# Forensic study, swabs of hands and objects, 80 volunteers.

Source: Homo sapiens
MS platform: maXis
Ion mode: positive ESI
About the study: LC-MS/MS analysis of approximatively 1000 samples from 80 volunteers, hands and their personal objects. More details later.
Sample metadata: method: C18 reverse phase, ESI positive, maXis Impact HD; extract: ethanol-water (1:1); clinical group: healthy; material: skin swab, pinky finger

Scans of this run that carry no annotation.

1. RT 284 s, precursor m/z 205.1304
97.027 40
97.993 49
98.932 49
109.102 39
149.124 47
163.089 54
178.121 54
181.097 43
205.131 100

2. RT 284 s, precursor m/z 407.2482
95.027 60
139.050 100
139.103 56
169.122 56
205.025 55
238.183 54
338.190 64
347.322 58
377.183 70
388.748 58
391.213 79
396.705 64
402.200 58
405.232 74

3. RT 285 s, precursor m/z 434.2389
102.073 47
109.059 41
155.074 42
177.056 40
186.137 40
217.102 70
227.090 43
235.092 43
245.133 49
312.224 43
336.271 46
407.849 41
417.216 100
418.213 42

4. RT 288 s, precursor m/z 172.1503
100.078 6
101.055 4
114.089 13
122.088 6
125.093 10
128.106 33
129.100 5
140.129 5
141.048 6
142.122 33
143.117 4
156.135 9
168.135 4
172.151 100

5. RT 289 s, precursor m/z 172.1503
91.054 30
97.990 31
107.024 30
113.130 31
114.093 34
117.045 40
140.023 28
142.125 29
150.014 39
151.080 39
156.143 36
161.075 33
168.144 30
172.152 100

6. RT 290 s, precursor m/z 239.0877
128.858 6
133.092 7
139.047 8
146.038 9
163.081 6
165.175 7
180.133 6
191.046 7
205.891 7
219.101 8
226.118 8
234.066 9
235.135 7
239.089 100

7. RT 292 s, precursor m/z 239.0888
95.089 6
139.079 5
140.040 6
163.071 7
180.029 6
183.166 5
185.863 5
193.153 5
203.120 5
221.150 5
221.186 5
230.005 5
232.775 6
239.089 100

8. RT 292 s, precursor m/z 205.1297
133.049 90
139.979 78
169.081 73
172.095 70
178.114 76
180.096 76
181.105 73
183.152 72
184.092 100
189.152 77
195.053 85
199.074 91
203.083 78
203.173 71

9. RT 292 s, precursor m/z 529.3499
124.080 39
133.083 65
163.109 37
210.121 41
301.106 38
369.215 36
420.671 34
427.725 37
449.257 38
474.578 39
475.054 36
527.268 47
527.323 35
529.352 100

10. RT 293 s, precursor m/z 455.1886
114.068 39
117.062 42
121.103 42
239.088 74
240.860 36
260.165 36
265.166 42
277.174 36
298.208 38
316.025 46
331.096 38
353.192 38
453.237 63
455.184 100

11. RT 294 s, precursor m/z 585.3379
124.083 67
133.086 93
202.100 49
216.121 75
321.113 35
324.207 49
371.216 59
383.209 38
387.158 37
583.268 97
583.300 37
583.332 66
583.376 49
585.337 100

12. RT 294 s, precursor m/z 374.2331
155.071 19
166.093 19
172.108 22
172.137 19
175.112 19
191.898 21
201.996 19
211.109 21
228.092 19
230.077 22
326.105 22
339.221 20
372.725 23
374.228 100

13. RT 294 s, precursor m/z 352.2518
84.080 7
123.113 8
131.084 6
172.079 8
182.048 7
184.068 18
237.074 8
240.126 7
244.122 8
303.158 8
323.165 7
334.224 8
342.143 9
352.249 100

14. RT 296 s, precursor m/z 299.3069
131.095 20
149.061 21
190.129 19
214.103 26
214.930 19
228.098 17
230.105 18
239.221 21
240.230 100
241.224 31
241.241 18
247.085 21
264.124 18
299.307 54

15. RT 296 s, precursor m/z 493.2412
133.083 67
150.135 82
165.084 72
169.112 88
213.162 63
238.189 75
249.114 64
254.058 64
263.156 73
301.157 63
308.142 66
334.687 100
459.349 63
491.299 73

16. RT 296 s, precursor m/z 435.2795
85.032 67
95.058 62
127.075 77
139.046 64
145.107 66
155.065 96
180.078 73
195.142 75
223.031 62
284.135 64
356.169 62
416.319 66
433.210 75
433.257 100

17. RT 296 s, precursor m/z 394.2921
103.079 27
118.865 29
121.035 26
155.046 29
165.090 26
171.098 31
215.015 26
228.125 27
343.141 28
349.058 27
357.111 27
370.705 27
376.223 33
394.296 100

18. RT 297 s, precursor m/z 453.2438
125.095 38
127.084 46
127.111 38
140.975 38
171.118 39
192.143 35
195.067 38
227.129 35
239.086 100
290.138 49
296.251 39
331.216 36
387.255 45
453.242 51

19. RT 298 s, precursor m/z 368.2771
104.076 30
111.079 28
129.052 28
151.114 28
151.131 29
202.106 30
203.082 28
209.132 31
309.221 30
321.658 29
350.267 100
350.351 30
366.214 28
368.278 83

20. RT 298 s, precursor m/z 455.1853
113.922 37
133.062 44
137.093 37
163.119 49
188.073 41
227.120 37
239.092 90
240.108 38
267.147 39
292.183 38
311.132 38
380.215 39
453.271 55
455.191 100

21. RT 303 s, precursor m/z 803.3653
156.073 11
177.085 10
199.094 10
199.124 12
213.159 13
241.230 10
330.406 10
353.226 11
447.661 11
633.216 11
635.635 17
750.589 13
771.223 13
803.368 100

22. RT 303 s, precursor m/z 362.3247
171.103 36
181.120 59
184.095 39
189.116 39
195.108 36
204.081 34
217.104 36
226.219 73
241.042 34
300.285 55
301.287 53
317.671 37
330.084 37
362.320 100

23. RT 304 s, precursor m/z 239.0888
110.108 8
126.100 6
128.890 8
129.991 5
145.102 6
179.099 10
189.072 6
195.075 6
197.081 6
209.090 6
211.210 7
221.174 6
229.084 6
239.088 100

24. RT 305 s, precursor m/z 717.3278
127.044 15
167.063 12
181.055 14
209.113 18
213.180 13
227.093 18
286.143 14
347.215 12
381.213 15
403.250 14
541.347 14
575.795 12
715.319 14
717.332 100

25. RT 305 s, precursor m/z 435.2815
109.067 24
121.036 27
139.048 36
141.131 26
155.066 31
156.076 22
255.131 23
263.082 23
264.108 24
265.140 23
291.216 23
299.133 30
322.151 23
435.279 100

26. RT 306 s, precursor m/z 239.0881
87.079 9
117.094 9
131.002 14
148.029 9
155.071 11
178.116 10
181.124 10
183.128 9
195.122 10
207.139 12
216.091 14
216.995 10
235.061 11
239.086 100

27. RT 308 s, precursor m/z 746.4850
145.119 34
201.135 40
280.260 48
298.271 100
316.276 96
318.295 35
379.131 34
389.191 34
454.662 33
465.977 33
517.314 36
570.113 34
582.213 32
643.291 36

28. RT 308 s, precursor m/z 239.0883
89.058 8
97.106 8
105.034 13
107.089 7
140.007 7
163.066 8
164.807 8
175.107 8
193.040 8
206.105 8
208.096 7
211.202 8
236.111 11
239.089 100

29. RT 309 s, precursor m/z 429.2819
85.061 13
135.083 18
149.058 12
151.080 15
177.086 12
239.083 13
275.157 13
301.220 13
302.311 14
311.196 12
366.154 13
369.214 14
400.194 12
429.282 100

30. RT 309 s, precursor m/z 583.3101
109.104 56
128.083 62
285.125 50
285.918 51
305.173 54
318.167 57
325.137 52
381.675 57
395.139 52
409.235 52
411.104 55
431.082 49
581.334 84
583.309 100
